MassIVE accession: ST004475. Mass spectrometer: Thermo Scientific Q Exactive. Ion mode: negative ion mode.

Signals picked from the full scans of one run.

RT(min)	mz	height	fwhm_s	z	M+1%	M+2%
5.15	140.964	3.0e5	6	-	-	-
5.15	158.939	2.5e5	26	-	-	-
5.15	143.023	1.7e5	34	-	-	-
5.15	123.947	1.2e5	5	-	-	-
5.15	75.000	9.3e4	27	-	-	-
5.15	91.031	4.6e4	19	-	-	-
5.15	139.902	3.9e4	26	-	-	-
5.15	372.129	3.6e4	11	-	-	-
5.16	378.142	3.9e5	9	-	-	-
5.16	211.073	3.5e5	27	-	-	-
5.16	154.062	2.2e5	28	-	-	-
5.16	89.043	2.1e5	27	-	-	-
5.16	223.798	2.1e5	25	-	-	-
5.16	179.056	1.8e5	28	-	-	-
5.16	377.146	1.1e5	10	-	-	-
5.16	289.050	1.0e5	28	-	-	-
5.16	212.068	8.2e4	29	-	-	-
5.16	145.014	8.1e4	25	-	-	-
5.16	239.077	7.9e4	22	-	-	-
5.16	195.077	6.9e4	6	-	-	-
5.16	148.052	4.0e4	30	-	-	-
5.16	144.992	3.9e4	23	-	-	-
5.16	195.811	3.4e4	10	-	-	-
5.17	136.052	3.5e5	28	-	-	-
5.17	247.068	2.7e5	30	-	-	-
5.17	565.229	2.5e5	11	-	-	-
5.17	327.100	2.0e5	28	-	-	-
5.17	220.049	1.8e5	10	-	-	-
5.17	242.176	1.7e5	11	-	-	-
5.17	195.051	1.6e5	29	-	-	-
5.17	118.970	1.3e5	18	-	-	-
5.17	250.076	1.2e5	30	-	-	-
5.17	225.796	1.1e5	24	-	-	-
5.17	115.004	8.7e4	10	-	-	-
5.17	131.045	7.3e4	26	-	-	-
5.17	83.049	7.1e4	17	-	-	-
5.17	187.072	6.9e4	9	-	-	-
5.17	564.233	6.3e4	10	-	-	-
5.17	222.046	5.1e4	10	-	-	-
5.17	98.967	5.0e4	23	-	-	-
5.17	197.808	4.3e4	11	-	-	-
5.17	219.037	4.2e4	13	-	-	-
5.17	225.027	4.0e4	35	-	-	-
5.17	379.382	3.8e4	10	-	-	-
5.17	193.062	3.6e4	26	-	-	-
5.17	315.145	3.6e4	35	-	-	-
5.17	292.079	3.5e4	24	-	-	-
5.17	227.794	3.5e4	24	-	-	-
5.17	203.056	3.5e4	31	-	-	-
5.17	315.181	3.3e4	5	-	-	-
5.18	116.973	3.6e5	22	-	-	-
5.18	138.860	2.7e5	48	-	-	-
5.18	221.800	2.0e5	25	-	-	-
5.18	373.125	1.6e5	10	-	-	-
5.18	130.051	6.9e4	26	-	-	-
5.18	215.033	6.3e4	11	-	-	-
5.18	409.103	5.0e4	32	-	-	-
5.18	165.075	4.5e4	21	-	-	-
5.18	216.830	3.8e4	27	-	-	-
5.18	307.140	3.5e4	6	-	-	-
5.19	244.094	1.7e5	27	-	-	-
5.19	166.062	4.9e4	28	-	-	-
5.19	87.027	4.3e4	24	-	-	-
5.19	183.069	4.2e4	27	-	-	-
5.19	392.141	4.0e4	22	-	-	-
5.19	86.997	3.4e4	22	-	-	-
5.19	378.907	3.2e4	5	-	-	-
5.20	132.013	4.8e4	20	-	-	-
5.20	186.077	3.6e4	40	-	-	-
5.21	88.004	1.1e5	26	-	-	-
5.21	267.999	3.7e4	17	-	-	-
5.22	212.835	1.3e5	25	-	-	-
5.22	100.031	9.8e4	24	-	-	-
5.22	331.097	5.4e4	30	-	-	-
5.22	100.023	4.3e4	11	-	-	-
5.22	130.135	3.5e4	15	-	-	-
5.23	183.060	1.6e5	26	-	-	-
5.23	187.080	1.3e5	28	-	-	-
5.23	242.052	1.0e5	32	-	-	-
5.23	249.069	4.7e4	24	-	-	-
5.23	177.040	3.6e4	46	-	-	-
5.24	243.082	9.7e4	26	-	-	-
5.24	145.030	3.6e4	31	-	-	-
5.24	229.066	3.4e4	26	-	-	-
5.25	116.935	3.0e5	32	-	-	-
5.25	214.833	1.2e5	26	-	-	-
5.25	253.086	7.9e4	13	-	-	-
5.25	204.970	5.1e4	5	-	-	-
5.25	86.025	4.5e4	24	-	-	-
5.25	77.015	3.7e4	35	-	-	-
5.25	485.633	3.7e4	6	-	-	-
5.25	115.940	3.3e4	23	-	-	-
5.26	124.905	2.6e5	24	-	-	-
5.26	148.906	1.9e5	6	-	-	-
5.26	94.972	1.3e5	40	-	-	-
5.26	147.030	7.7e4	25	-	-	-
5.26	251.071	7.6e4	26	-	-	-
5.26	121.039	3.9e4	37	-	-	-
5.27	126.904	1.2e5	25	-	-	-
5.27	126.903	8.4e4	22	-	-	-
5.27	128.901	3.8e4	27	-	-	-
5.27	84.022	3.8e4	50	-	-	-
5.27	416.142	3.6e4	14	-	-	-
5.27	349.082	3.5e4	31	-	-	-
5.28	113.025	1.3e5	78	-	-	-
5.28	83.001	6.0e4	5	-	-	-
5.28	218.103	4.6e4	16	-	-	-
5.28	167.016	3.9e4	17	-	-	-
5.28	141.035	3.9e4	9	-	-	-
5.29	130.059	5.9e4	57	-	-	-
5.29	118.023	5.5e4	27	-	-	-
5.29	158.082	5.4e4	27	-	-	-
5.29	125.018	4.3e4	16	-	-	-
5.30	123.947	1.2e5	9	-	-	-
5.30	124.899	4.2e4	26	-	-	-
5.30	87.003	3.6e4	25	-	-	-
5.31	119.077	4.4e4	37	-	-	-
5.32	92.975	3.6e5	103	-	-	-
5.32	120.038	1.6e5	101	-	-	-
5.32	72.993	7.0e4	59	-	-	-
5.33	185.082	1.8e5	18	-	-	-
5.33	137.024	1.3e5	179	-	-	-
5.33	123.858	1.2e5	11	-	-	-
5.33	244.113	6.5e4	26	-	-	-
5.33	387.026	4.5e4	32	-	-	-
5.33	248.973	3.7e4	65	-	-	-
5.34	103.004	3.5e5	25	-	-	-
5.34	127.997	1.0e5	28	-	-	-
5.34	83.001	6.7e4	18	-	-	-
5.34	120.987	4.0e4	36	-	-	-
5.35	154.942	7.0e4	23	-	-	-
5.35	102.056	6.0e4	23	-	-	-
5.36	116.035	8.9e4	25	-	-	-
5.36	125.946	8.1e4	9	-	-	-
5.36	134.916	6.5e4	9	-	-	-
5.37	157.872	3.3e5	64	-	-	-
5.37	135.045	1.9e5	63	-	-	-
5.37	204.970	1.1e5	7	-	-	-
5.37	232.975	7.3e4	76	-	-	-
5.37	169.050	4.2e4	28	-	-	-
5.37	125.043	3.3e4	23	-	-	-
5.38	245.103	6.6e4	14	-	-	-
5.38	165.906	4.3e4	21	-	-	-
5.38	114.920	3.4e4	4	-	-	-
5.39	159.869	1.5e5	56	-	-	-
5.39	345.015	5.1e4	26	-	-	-
5.39	118.993	4.5e4	29	-	-	-
5.39	85.974	4.0e4	33	-	-	-
5.39	156.940	3.3e4	20	-	-	-
5.42	123.946	1.1e5	3	-	-	-
5.43	163.908	1.2e5	23	-	-	-
5.43	134.915	8.1e4	7	-	-	-
5.43	132.917	7.5e4	7	-	-	-
5.43	82.041	6.9e4	179	-	-	-
5.43	121.073	3.8e4	18	-	-	-
5.44	204.970	1.3e5	2	-	-	-
5.44	305.023	1.2e5	28	-	-	-
5.44	162.960	8.7e4	10	-	-	-
5.44	328.984	8.4e4	10	-	-	-
5.44	123.989	7.4e4	12	-	-	-
5.44	146.046	5.9e4	12	-	-	-
5.44	224.023	5.1e4	23	-	-	-
5.44	101.981	4.9e4	11	-	-	-
5.44	132.982	3.9e4	16	-	-	-
5.44	249.840	3.8e4	13	-	-	-
5.44	169.850	3.7e4	14	-	-	-
5.45	99.926	3.0e5	11	-	-	-
5.45	127.001	2.5e5	96	-	-	-
5.45	181.009	1.6e5	12	-	-	-
5.45	175.061	1.1e5	29	-	-	-
5.45	236.879	7.3e4	17	-	-	-
5.45	166.908	4.5e4	38	-	-	-
5.45	238.969	4.1e4	31	-	-	-
5.45	165.019	3.8e4	29	-	-	-
5.46	143.915	2.7e5	9	-	-	-
5.46	148.906	2.6e5	14	-	-	-
5.46	224.803	2.5e5	28	-	-	-
5.46	96.970	1.9e5	25	-	-	-
5.46	159.869	1.6e5	5	-	-	-
5.46	137.905	1.3e5	23	-	-	-
5.46	123.858	1.2e5	10	-	-	-
5.46	247.843	1.1e5	14	-	-	-
5.46	215.838	9.4e4	16	-	-	-
5.46	125.855	9.0e4	11	-	-	-
5.46	263.012	8.9e4	12	-	-	-
5.46	286.974	8.5e4	8	-	-	-
5.46	134.815	8.4e4	19	-	-	-
5.46	132.819	7.9e4	11	-	-	-
5.46	270.942	6.6e4	12	-	-	-
5.46	203.023	5.6e4	28	-	-	-
5.46	256.996	4.8e4	11	-	-	-
5.46	228.799	3.5e4	16	-	-	-
5.47	99.006	2.5e5	15	-	-	-
5.47	174.992	2.4e5	19	-	-	-
5.47	246.981	2.1e5	11	-	-	-
5.47	299.006	1.2e5	24	-	-	-
5.47	183.898	8.9e4	18	-	-	-
5.47	228.932	6.6e4	9	-	-	-
5.47	142.996	5.4e4	11	-	-	-
5.47	139.904	4.9e4	21	-	-	-
5.47	185.896	3.9e4	14	-	-	-
5.47	217.836	3.8e4	21	-	-	-
5.47	100.926	3.4e4	9	-	-	-
5.47	236.971	2.9e5	31	-	-	-
5.47	143.991	2.4e5	13	-	-	-
5.47	157.871	1.6e5	63	-	-	-
5.47	226.801	1.1e5	28	-	-	-
5.47	188.056	8.8e4	16	-	-	-
5.47	178.815	7.0e4	18	-	-	-
5.47	203.930	3.5e4	14	-	-	-
5.48	245.845	1.3e5	14	-	-	-
5.48	139.897	4.2e4	29	-	-	-
5.48	316.979	4.0e4	19	-	-	-
5.48	187.905	3.4e4	7	-	-	-
5.49	131.035	2.4e5	24	-	-	-
5.49	134.816	7.7e4	2	-	-	-
5.49	132.917	6.7e4	4	-	-	-
5.49	176.817	4.8e4	12	-	-	-
5.49	83.001	4.6e4	3	-	-	-
5.49	344.958	3.4e4	2	-	-	-
5.50	157.053	1.4e5	2	-	-	-
5.50	161.082	1.1e5	27	-	-	-
5.50	135.030	1.1e5	15	-	-	-
5.50	123.947	1.1e5	4	-	-	-
5.50	262.955	7.5e4	2	-	-	-
5.50	238.877	6.3e4	19	-	-	-
5.50	119.077	4.2e4	11	-	-	-
5.50	76.012	3.5e4	29	-	-	-
5.51	162.940	1.3e5	2	-	-	-
5.51	128.045	8.4e4	15	-	-	-
5.51	144.067	7.8e4	20	-	-	-
5.51	202.026	5.5e4	28	-	-	-
5.52	156.912	3.6e5	3	-	-	-
5.52	179.918	1.9e5	3	-	-	-
5.52	130.061	1.9e5	34	-	-	-
5.52	112.923	1.5e5	3	-	-	-
5.52	158.910	1.1e5	2	-	-	-
5.52	181.917	7.4e4	3	-	-	-
5.52	158.909	7.2e4	2	-	-	-
5.52	160.907	5.5e4	2	-	-	-
5.52	162.020	4.3e4	19	-	-	-
5.52	124.040	3.9e4	17	-	-	-
5.53	105.955	3.8e5	3	-	-	-
5.53	113.061	2.1e5	3	-	-	-
5.53	168.067	1.4e5	2	-	-	-
5.53	215.051	1.1e5	3	-	-	-
5.53	264.094	9.5e4	2	-	-	-
5.53	317.160	9.3e4	2	-	-	-
5.53	305.160	9.2e4	2	-	-	-
5.53	224.165	8.1e4	3	-	-	-
5.53	519.347	6.5e4	2	-	-	-
5.53	99.047	6.3e4	19	-	-	-
5.53	269.889	5.8e4	3	-	-	-
5.53	137.061	5.4e4	6	-	-	-
5.53	361.187	5.3e4	3	-	-	-
5.53	122.061	5.3e4	6	-	-	-
5.53	95.050	5.0e4	3	-	-	-
5.53	152.047	4.8e4	3	-	-	-
5.53	403.234	4.3e4	2	-	-	-
5.53	321.155	4.0e4	3	-	-	-
5.53	177.092	3.5e4	12	-	-	-
5.53	271.888	3.5e4	8	-	-	-
5.54	180.957	3.7e5	3	-	-	-
5.54	385.040	2.7e5	3	1	16	-
5.54	352.030	2.5e5	3	-	-	-
5.54	182.955	1.9e5	2	-	-	-
5.54	354.028	1.5e5	2	-	-	-
5.54	294.903	9.0e4	3	-	-	-
5.54	421.244	7.4e4	4	-	-	-
5.54	136.967	7.3e4	3	-	-	-
5.54	151.051	4.0e4	10	-	-	-
5.55	314.980	2.7e5	13	-	-	-
5.55	97.977	1.4e5	3	-	-	-
5.55	239.997	1.4e5	11	-	-	-
5.55	490.914	6.3e4	12	-	-	-
5.55	74.024	4.4e4	20	-	-	-
5.56	392.880	9.8e4	13	-	-	-
5.56	436.906	8.1e4	5	-	-	-
5.56	256.947	7.5e4	2	-	-	-
5.56	145.968	5.3e4	9	-	-	-
5.56	534.903	4.8e4	5	-	-	-
5.56	356.922	4.6e4	5	-	-	-
5.57	454.918	2.4e5	5	1	10	-
5.57	134.944	2.4e5	7	-	-	-
5.57	510.934	1.4e5	3	-	-	-
5.57	212.957	8.8e4	7	-	-	-
5.57	328.900	8.1e4	5	-	-	-
5.57	728.878	7.0e4	5	-	-	-
5.57	735.800	5.3e4	4	-	-	-
5.57	396.979	5.0e4	6	-	-	-
5.57	134.945	3.8e4	5	-	-	-
5.58	158.925	3.4e5	8	-	-	-
5.58	686.811	2.9e5	6	1	19	39
5.58	412.957	2.1e5	8	-	-	-
5.58	352.734	2.0e5	5	-	-	-
5.58	630.902	2.0e5	7	-	-	-
5.58	97.977	1.9e5	6	-	-	-
5.58	784.788	1.8e5	3	1	39	55
5.58	842.829	1.5e5	5	-	-	-
5.58	454.899	1.0e5	6	-	-	-
5.58	882.763	8.6e4	4	-	-	-
5.58	213.017	6.7e4	5	-	-	-
5.58	604.865	6.1e4	3	-	-	-
5.59	744.853	3.4e5	5	1	24	52
5.59	506.888	3.3e5	6	1	9	34
5.59	550.878	2.9e5	7	1	9	39
5.59	648.855	2.0e5	6	-	-	-
5.59	353.156	1.9e5	6	-	-	-
5.59	338.929	1.8e5	5	-	-	-
5.59	240.952	1.3e5	4	-	-	-
5.59	844.827	1.3e5	2	-	-	-
5.59	258.964	1.3e5	6	-	-	-
5.59	552.894	1.3e5	5	-	-	-
5.59	632.900	1.0e5	5	-	-	-
5.59	650.872	8.8e4	3	-	-	-
5.59	940.804	6.8e4	5	-	-	-
5.59	451.228	6.4e4	5	-	-	-
5.59	230.923	6.2e4	3	-	-	-
5.59	730.876	5.8e4	4	-	-	-
5.59	942.803	5.7e4	3	-	-	-
5.59	187.001	5.2e4	5	-	-	-
5.59	746.833	4.8e4	5	-	-	-
5.59	141.966	4.4e4	22	-	-	-
5.59	156.676	4.3e4	7	-	-	-
5.60	354.925	1.7e5	7	-	-	-
5.60	352.730	1.6e5	6	-	-	-
5.60	114.980	1.4e5	11	-	-	-
5.60	588.834	1.1e5	7	-	-	-
5.60	219.006	1.0e5	11	-	-	-
5.60	650.853	8.2e4	6	-	-	-
5.60	884.761	7.4e4	3	-	-	-
5.60	450.614	6.5e4	4	-	-	-
5.60	748.849	5.6e4	4	-	-	-
5.61	159.998	1.7e5	7	-	-	-
5.61	534.922	1.5e5	7	-	-	-
5.61	353.160	1.4e5	5	-	-	-
5.61	299.002	1.2e5	3	-	-	-
5.61	332.953	6.7e4	13	-	-	-
5.61	450.617	5.5e4	4	-	-	-
5.61	113.001	5.1e4	3	-	-	-
5.61	453.897	4.9e4	5	-	-	-
5.61	172.985	4.8e4	7	-	-	-
5.62	159.053	3.0e5	7	-	-	-
5.62	158.970	2.0e5	14	-	-	-
5.62	139.976	1.0e5	7	-	-	-
5.62	590.831	4.7e4	8	-	-	-
5.62	355.919	4.0e4	6	-	-	-
5.62	153.017	3.7e4	9	-	-	-
5.63	490.857	8.8e4	8	-	-	-
5.63	533.927	8.1e4	8	-	-	-
5.63	338.975	3.8e4	5	-	-	-
5.63	154.051	3.4e4	10	-	-	-
5.64	157.930	1.9e5	9	-	-	-
5.64	137.996	7.9e4	10	-	-	-
5.64	118.993	4.6e4	15	-	-	-
5.64	430.929	3.9e4	7	-	-	-
5.64	173.082	3.8e4	9	-	-	-
5.65	159.965	2.9e5	13	-	-	-
5.65	294.960	8.5e4	9	-	-	-
5.65	414.955	4.4e4	4	-	-	-
5.65	339.972	3.6e4	7	-	-	-
5.66	294.903	1.0e5	8	-	-	-
5.66	516.950	8.3e4	4	-	-	-
5.67	73.029	3.2e5	10	-	-	-
5.67	240.992	1.6e5	11	-	-	-
5.67	418.974	1.4e5	6	-	-	-
5.67	138.965	4.1e4	5	-	-	-
5.67	74.024	3.7e4	5	-	-	-
5.67	173.118	3.3e4	9	-	-	-
5.67	153.092	3.3e4	5	-	-	-
5.68	459.326	2.0e5	6	1	37	-
5.68	182.955	1.8e5	5	-	-	-
5.68	392.937	1.1e5	13	-	-	-
5.68	92.977	6.3e4	4	-	-	-
5.68	391.197	5.2e4	3	-	-	-
5.68	449.239	5.1e4	3	-	-	-
5.68	346.260	5.1e4	3	-	-	-
5.68	670.836	4.9e4	11	-	-	-
5.68	153.056	4.5e4	14	-	-	-
5.68	405.213	4.4e4	5	-	-	-
5.68	186.017	4.3e4	6	-	-	-
5.68	463.254	3.9e4	3	-	-	-
5.68	417.249	3.3e4	3	-	-	-
5.69	180.957	3.9e5	5	-	-	-
5.69	147.068	3.2e5	4	-	-	-
5.69	375.202	9.1e4	3	-	-	-
5.69	224.165	8.5e4	9	-	-	-
5.69	136.967	7.9e4	4	-	-	-
5.69	519.347	7.2e4	6	-	-	-
5.69	299.150	6.8e4	3	-	-	-
5.69	361.187	6.5e4	5	-	-	-
5.69	321.155	6.4e4	3	-	-	-
5.69	243.124	6.3e4	8	-	-	-
5.69	235.974	6.1e4	9	-	-	-
5.69	403.233	6.0e4	6	-	-	-
5.69	183.005	5.2e4	6	-	-	-
5.69	205.989	4.9e4	5	-	-	-
5.69	149.055	4.8e4	7	-	-	-
5.69	253.086	4.4e4	10	-	-	-
5.69	379.234	4.2e4	2	-	-	-
